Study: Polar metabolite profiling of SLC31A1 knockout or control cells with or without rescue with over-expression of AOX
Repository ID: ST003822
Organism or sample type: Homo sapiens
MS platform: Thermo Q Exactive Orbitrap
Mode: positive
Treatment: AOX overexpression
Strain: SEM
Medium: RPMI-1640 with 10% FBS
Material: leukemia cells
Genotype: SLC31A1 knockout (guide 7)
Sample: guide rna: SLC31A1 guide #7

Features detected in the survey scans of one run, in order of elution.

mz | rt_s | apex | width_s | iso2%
327.007 | 97 | 2.4e5 | 13 | -
864.637 | 97 | 2.4e5 | 25 | -
89.953 | 97 | 2.3e5 | 9 | -
401.205 | 97 | 2.1e5 | 13 | -
421.317 | 97 | 2.0e5 | 7 | -
87.062 | 97 | 1.8e5 | 7 | -
728.517 | 97 | 1.7e5 | 10 | -
291.253 | 97 | 1.7e5 | 12 | -
308.279 | 97 | 1.7e5 | 10 | -
92.732 | 97 | 1.6e5 | 10 | -
354.336 | 97 | 1.6e5 | 12 | -
336.325 | 97 | 1.5e5 | 16 | -
78.503 | 97 | 1.5e5 | 6 | -
88.288 | 97 | 1.4e5 | 12 | -
82.951 | 97 | 1.4e5 | 6 | -
85.398 | 97 | 1.3e5 | 6 | -
92.956 | 97 | 1.3e5 | 16 | -
778.530 | 97 | 1.3e5 | 12 | -
463.364 | 97 | 1.3e5 | 7 | -
313.143 | 97 | 1.2e5 | 30 | -
690.501 | 97 | 1.1e5 | 15 | -
410.373 | 97 | 1.1e5 | 7 | -
306.125 | 97 | 1.1e5 | 42 | -
81.170 | 97 | 9.2e4 | 13 | -
714.538 | 97 | 9.1e4 | 12 | -
83.067 | 97 | 7.7e4 | 19 | -
82.727 | 97 | 7.4e4 | 7 | -
93.068 | 97 | 7.3e4 | 13 | -
89.729 | 97 | 6.1e4 | 6 | -
690.536 | 98 | 3.9e5 | 15 | -
754.529 | 98 | 3.2e5 | 13 | -
780.582 | 98 | 3.1e5 | 54 | -
755.532 | 98 | 2.8e5 | 13 | -
742.570 | 98 | 2.7e5 | 15 | -
824.646 | 98 | 2.3e5 | 48 | -
824.611 | 98 | 2.2e5 | 16 | -
78.174 | 98 | 2.2e5 | 6 | -
184.069 | 98 | 2.1e5 | 18 | -
820.579 | 98 | 2.1e5 | 10 | -
87.734 | 98 | 2.0e5 | 10 | -
